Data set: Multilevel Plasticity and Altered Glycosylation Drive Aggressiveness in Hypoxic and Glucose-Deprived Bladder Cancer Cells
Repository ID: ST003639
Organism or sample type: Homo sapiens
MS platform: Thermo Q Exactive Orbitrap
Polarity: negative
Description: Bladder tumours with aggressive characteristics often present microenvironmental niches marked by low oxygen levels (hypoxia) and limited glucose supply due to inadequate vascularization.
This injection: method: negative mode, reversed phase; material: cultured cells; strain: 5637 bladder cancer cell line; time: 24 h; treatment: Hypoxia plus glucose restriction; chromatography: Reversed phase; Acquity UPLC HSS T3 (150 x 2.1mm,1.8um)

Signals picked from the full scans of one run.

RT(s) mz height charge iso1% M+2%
1 227.8948 1.7e5 - - -
1 178.9634 1.8e5 - - -
2 178.9929 1.6e5 - - -
2 295.9063 3.7e5 - - -
2 178.9675 1.3e5 - - -
2 327.8784 4.9e4 - - -
4 178.9899 2.2e5 - - -
4 285.8780 5.5e4 - - -
5 280.9417 3.3e5 - - -
5 289.8865 2.3e5 - - -
5 326.8437 1.8e5 - - -
5 135.9122 1.1e5 - - -
5 297.9318 6.9e4 - - -
6 325.8550 5.5e5 - - -
6 252.9465 4.9e5 - - -
6 307.8675 3.8e5 - - -
6 178.9158 3.4e5 - - -
6 210.9498 3.4e5 - - -
6 191.8550 3.3e5 - - -
6 367.8364 1.8e5 - - -
6 267.8993 1.7e5 - - -
6 229.9594 1.6e5 - - -
6 343.8231 1.5e5 - - -
6 436.8179 6.4e4 - - -
6 226.9707 6.4e4 - - -
6 322.8522 5.6e4 - - -
8 305.8617 3.2e5 - - -
8 208.9359 3.1e5 - - -
8 223.9122 3.1e5 - - -
8 156.9388 2.4e5 - - -
8 343.8463 1.5e5 - - -
8 152.8944 1.4e5 - - -
8 287.7994 1.3e5 - - -
8 296.8312 9.5e4 - - -
8 307.8908 7.1e4 - - -
9 106.9921 4.3e5 - - -
9 230.9567 2.9e5 - - -
9 279.8624 2.5e5 - - -
9 195.8943 1.7e5 - - -
9 314.8186 1.6e5 - - -
9 367.7871 1.1e5 - - -
9 268.8254 9.0e4 - - -
9 101.9239 9.0e4 - - -
9 150.9886 6.6e4 - - -
9 277.9159 6.3e4 - - -
9 316.8265 6.1e4 - - -
9 207.9412 5.9e4 - - -
10 203.9368 1.2e5 - - -
10 316.8151 8.9e4 - - -
10 127.0393 5.6e4 - - -
10 131.0343 5.5e4 - - -
12 205.9360 5.3e5 - - -
12 140.9854 3.5e5 - - -
12 210.9622 2.3e5 - - -
12 178.9693 1.7e5 - - -
12 145.9302 1.4e5 - - -
12 147.9385 1.2e5 - - -
12 92.9189 5.9e4 - - -
12 318.7991 5.2e4 - - -
13 188.9330 4.4e5 - - -
13 370.8701 2.8e5 - - -
13 125.8982 2.0e5 - - -
13 262.8593 1.6e5 - - -
13 190.8584 7.5e4 - - -
13 372.9894 6.7e4 - - -
13 285.8780 5.9e4 - - -
14 175.9593 3.5e5 - - -
14 168.9486 3.1e5 - - -
14 230.8826 2.1e5 - - -
14 317.8812 9.5e4 - - -
14 219.1757 7.5e4 - - -
14 184.8764 7.4e4 - - -
14 233.8797 6.2e4 - - -
14 161.8842 6.2e4 - - -
14 115.9198 5.7e4 - - -
16 299.8251 1.5e5 - - -
16 192.8942 5.9e4 - - -
17 206.9220 3.0e5 - - -
17 166.9240 2.8e5 - - -
17 498.7856 1.5e5 - - -
17 139.9774 9.9e4 - - -
17 329.8451 9.9e4 - - -
17 342.8159 7.5e4 - - -
17 256.8389 6.5e4 - - -
17 272.9600 5.9e4 - - -
17 208.0982 5.7e4 - - -
18 421.8411 1.2e5 - - -
18 155.0263 8.3e4 - - -
18 150.9760 7.3e4 - - -
19 222.9261 8.0e4 - - -
19 242.8767 8.0e4 - - -
21 180.9816 5.4e5 - - -
21 231.8717 2.1e5 - - -
21 250.8590 1.7e5 - - -
21 248.9134 6.9e4 - - -
21 469.7989 6.6e4 - - -
22 182.9545 3.3e5 - - -
22 263.8895 2.2e5 - - -
22 246.9658 1.9e5 - - -
22 188.8614 1.1e5 - - -
22 162.9314 1.1e5 - - -
22 242.9085 7.8e4 - - -
22 237.8885 6.3e4 - - -
22 283.8525 6.2e4 - - -
22 148.9667 5.5e4 - - -
23 226.9184 4.7e5 - - -
23 144.9427 3.7e5 - - -
23 342.8451 2.9e5 - - -
23 98.9549 1.8e5 - - -
23 505.8023 8.8e4 - - -
23 166.8914 6.3e4 - - -
23 146.9442 5.7e4 - - -
23 413.8419 5.2e4 - - -
25 278.9033 3.9e5 - - -
25 178.9158 3.5e5 - - -
25 184.9341 2.6e5 - - -
25 195.8881 1.6e5 - - -
25 119.9143 1.6e5 - - -
25 353.8495 1.3e5 - - -
25 314.8300 1.2e5 - - -
25 302.8996 8.8e4 - - -
25 317.8233 8.6e4 - - -
25 171.9042 6.5e4 - - -
25 360.9710 5.3e4 - - -
26 239.9159 2.3e5 - - -
26 313.8135 1.8e5 - - -
26 179.9025 1.7e5 - - -
26 205.9234 1.5e5 - - -
26 198.9365 1.5e5 - - -
26 188.9490 1.3e5 - - -
27 167.9727 4.0e5 - - -
27 300.8911 2.4e5 - - -
27 225.0019 2.2e5 - - -
27 267.9217 1.1e5 - - -
27 325.8346 9.4e4 - - -
27 445.8131 6.8e4 - - -
27 454.8204 6.8e4 - - -
27 99.0078 6.7e4 - - -
27 128.0345 6.2e4 - - -
27 322.8917 5.9e4 - - -
27 551.7964 4.5e4 - - -
29 182.8965 3.7e5 - - -
29 299.8832 2.2e5 - - -
29 340.8368 2.0e5 - - -
29 209.9355 1.6e5 - - -
29 218.9825 1.2e5 - - -
29 100.9525 7.9e4 - - -
29 326.8533 7.8e4 - - -
29 236.9304 6.8e4 - - -
29 324.8801 6.6e4 - - -
30 178.9490 2.4e5 - - -
30 306.9385 2.1e5 - - -
30 240.8795 1.9e5 - - -
30 175.9513 6.2e4 - - -
31 135.9457 2.2e5 - - -
31 441.7910 1.6e5 - - -
31 101.9509 1.5e5 - - -
31 342.8251 1.2e5 - - -
31 323.8588 8.6e4 - - -
31 284.9188 8.4e4 - - -
33 155.8965 2.9e5 - - -
33 369.8619 1.5e5 - - -
33 369.8741 1.1e5 - - -
33 168.9313 6.3e4 - - -
33 144.9087 6.0e4 - - -
34 212.8848 3.6e5 - - -
34 396.8392 1.1e5 - - -
35 104.9271 5.7e5 - - -
35 141.8674 5.2e5 - - -
35 324.8472 4.9e5 - - -
35 297.8281 4.6e5 - - -
35 306.8601 3.8e5 - - -
35 194.9052 3.3e5 - - -
35 170.8838 3.3e5 - - -
35 315.8262 2.7e5 - - -
35 180.9124 2.4e5 - - -
35 124.8904 2.4e5 - - -
35 311.8342 2.2e5 - - -
35 257.9018 2.1e5 - - -
35 281.8558 2.1e5 - - -
35 185.8655 2.0e5 - - -
35 308.8746 1.7e5 - - -
35 409.8205 1.2e5 - - -
35 341.8489 1.2e5 - - -
35 321.8901 1.2e5 - - -
35 190.9354 7.3e4 - - -
35 226.9133 6.7e4 - - -
35 136.9317 6.7e4 - - -
35 186.8643 6.0e4 - - -
35 436.8179 5.7e4 - - -
35 269.9076 5.6e4 - - -
37 278.8541 5.0e5 - - -
37 276.9148 3.6e5 1 19 -
37 87.9243 3.3e5 - - -
37 143.8645 3.1e5 - - -
37 213.8833 2.4e5 - - -
37 257.9142 2.3e5 - - -
37 215.8803 1.8e5 - - -
37 169.9071 1.8e5 - - -
37 181.9171 1.7e5 - - -
37 237.9081 1.5e5 - - -
37 434.8687 1.5e5 - - -
37 267.8490 1.3e5 - - -
37 153.9119 1.2e5 - - -
37 328.8368 1.1e5 - - -
37 521.7754 8.1e4 - - -
37 276.8588 7.5e4 - - -
37 311.8710 7.2e4 - - -
37 92.9190 6.1e4 - - -
37 161.8843 5.8e4 - - -
37 247.8854 4.9e4 - - -
38 225.8977 5.1e5 - - -
38 163.9409 5.0e5 - - -
38 96.9686 4.9e5 - - -
38 288.9374 4.7e5 - - -
38 213.8879 4.6e5 - - -
38 224.8666 4.4e5 - - -
38 172.9577 3.0e5 - - -
38 130.9915 2.9e5 - - -
38 335.8919 2.6e5 1 28 -
38 216.8892 2.4e5 - - -
38 219.8457 2.1e5 - - -
38 196.9264 1.9e5 - - -
38 265.8518 1.8e5 - - -
38 303.9130 1.4e5 - - -
38 341.8668 1.4e5 - - -
38 325.8633 1.1e5 - - -
38 257.8200 1.1e5 - - -
38 208.9611 1.1e5 - - -
38 255.8228 9.9e4 - - -
38 226.8623 9.0e4 - - -
38 305.9104 7.6e4 - - -
38 131.0707 5.6e4 - - -
39 175.9684 5.5e5 - - -
39 197.8522 5.5e5 - - -
39 161.9253 4.4e5 - - -
39 195.8552 4.2e5 - - -
39 159.9788 3.7e5 - - -
39 130.9829 3.3e5 - - -
39 125.8724 3.3e5 - - -
39 148.9492 3.2e5 - - -
39 211.9083 3.0e5 - - -
39 209.9492 3.0e5 - - -
39 256.8940 2.7e5 - - -
39 192.9588 2.6e5 - - -
39 234.8562 2.5e5 - - -
39 275.8806 2.5e5 - - -
39 199.8497 2.2e5 - - -
39 164.9344 2.1e5 - - -
39 356.8316 2.1e5 - - -
39 204.8638 1.9e5 - - -
39 242.8879 1.8e5 - - -
39 265.8783 1.7e5 - - -
39 252.9171 1.6e5 - - -
39 272.9601 1.5e5 - - -
39 291.8669 1.4e5 - - -
39 354.8925 1.4e5 - - -
39 305.9271 1.3e5 - - -
39 222.8302 1.2e5 - - -
39 143.8831 1.2e5 - - -
39 266.8860 9.5e4 - - -
39 199.8049 8.8e4 - - -
39 177.9663 8.3e4 - - -
39 294.8805 8.2e4 - - -
39 145.8802 7.8e4 - - -
39 424.8192 7.3e4 - - -
39 210.9408 6.9e4 - - -
39 295.8441 6.6e4 - - -
39 271.8882 6.0e4 - - -
39 185.8782 5.9e4 - - -
41 177.9407 1.1e5 - - -
42 145.0976 5.4e5 - - -
42 131.0818 3.9e5 - - -
42 247.9243 3.6e5 - - -
42 343.8947 3.2e5 - - -
42 235.9608 2.9e5 - - -
42 218.9705 2.9e5 - - -
42 259.9343 2.5e5 - - -
42 119.9461 2.4e5 - - -
42 264.9149 9.8e4 - - -
43 469.9148 5.4e5 - - -
43 501.8645 5.0e5 - - -
43 164.9471 4.7e5 - - -
43 257.9197 4.6e5 - - -
43 122.9869 4.1e5 - - -
43 569.8519 3.4e5 - - -
43 190.9752 2.6e5 - - -
43 430.9296 2.4e5 - - -
43 308.9171 2.3e5 - - -
43 240.9291 2.0e5 - - -
43 281.0740 1.9e5 - - -
43 349.0617 1.9e5 - - -
43 286.9586 1.6e5 - - -
43 295.9554 1.1e5 - - -
45 322.9053 5.2e5 - - -
45 442.8953 4.9e5 - - -
45 650.8703 4.8e5 - - -
45 374.9078 4.7e5 - - -
45 325.9074 4.1e5 - - -
45 510.8829 4.1e5 - - -
45 390.8930 4.0e5 - - -
45 718.8581 4.0e5 - - -
45 392.8969 3.7e5 - - -
45 326.9511 3.3e5 - - -
45 578.8707 3.2e5 - - -
45 458.8810 2.7e5 - - -
45 461.8830 2.3e5 - - -
45 637.8404 2.2e5 - - -
45 417.0492 2.2e5 - - -
45 354.9464 2.0e5 - - -
45 241.0923 2.0e5 - - -
45 324.9089 1.8e5 - - -
45 566.9052 1.8e5 - - -
45 498.9177 1.8e5 - - -
45 529.8704 1.7e5 - - -
45 417.9008 1.5e5 - - -
45 222.0498 1.3e5 - - -
45 256.9212 1.1e5 - - -
45 517.8385 1.0e5 - - -
45 337.8923 8.5e4 - - -
46 113.9799 5.5e5 - - -
46 196.9469 3.3e5 - - -
46 173.1040 3.2e5 - - -
46 478.8539 3.2e5 - - -
46 342.8782 1.9e5 - - -
46 270.8917 1.2e5 - - -
46 381.8636 1.0e5 - - -
46 219.1757 7.9e4 - - -
48 242.0804 3.2e5 - - -
50 282.7784 5.7e5 - - -
50 130.0613 5.5e5 - - -
50 88.0393 5.4e5 - - -
50 102.0550 5.3e5 - - -
50 332.7992 4.4e5 - - -
50 287.9874 4.3e5 - - -
50 199.8125 4.1e5 - - -
50 260.7877 3.9e5 - - -
50 195.7819 3.7e5 - - -
50 377.0868 3.7e5 - - -
50 336.7164 3.5e5 - - -
50 346.7760 3.2e5 - - -
50 219.9698 3.1e5 - - -
50 126.0023 2.9e5 - - -
50 226.8166 2.9e5 - - -
50 286.8201 2.7e5 - - -
50 320.7434 2.6e5 - - -
50 397.9510 2.5e5 - - -
50 286.9714 2.2e5 - - -
50 294.8252 2.2e5 - - -
50 338.7132 2.1e5 - - -
50 199.7746 2.0e5 - - -
50 168.8570 2.0e5 - - -
50 334.7190 2.0e5 - - -
50 224.8191 1.8e5 - - -
50 197.7738 1.7e5 - - -
51 170.9017 5.2e5 - - -
51 234.8693 4.5e5 - - -
51 243.9666 4.5e5 - - -
51 395.9547 3.4e5 - - -
51 274.8406 3.3e5 - - -
51 236.8662 3.2e5 - - -
51 337.9954 3.2e5 - - -
51 288.0847 3.2e5 - - -
51 197.7922 3.1e5 - - -
51 390.8054 3.0e5 - - -
51 112.9582 3.0e5 - - -
51 289.0339 3.0e5 - - -
51 348.9449 2.8e5 - - -
51 334.9291 2.5e5 - - -
51 195.7960 2.4e5 - - -
51 244.0233 2.4e5 - - -
51 392.8026 2.3e5 - - -
51 197.8255 2.3e5 - - -
51 228.8613 2.2e5 - - -
51 138.9140 2.1e5 - - -
51 195.8284 2.0e5 - - -
51 362.7398 1.6e5 - - -
51 166.8603 1.6e5 - - -
51 364.9572 1.4e5 - - -
51 199.7897 1.4e5 - - -
52 336.8883 5.7e5 - - -
52 276.8847 4.1e5 - - -
52 199.7287 3.4e5 - - -
52 199.8817 3.0e5 - - -
52 256.8772 2.7e5 - - -
52 261.8060 2.6e5 - - -
52 98.9728 2.3e5 - - -
52 172.8993 2.1e5 - - -
52 115.0027 1.9e5 - - -
52 248.8639 1.9e5 - - -
52 378.0135 1.5e5 - - -
52 315.7708 1.2e5 - - -
52 252.8580 9.5e4 - - -
53 223.8315 5.5e5 - - -
53 138.9202 3.6e5 - - -
53 140.9533 3.4e5 - - -
53 199.8787 3.4e5 - - -
53 319.8122 2.5e5 - - -
53 302.0526 2.3e5 - - -
53 214.8543 2.2e5 - - -
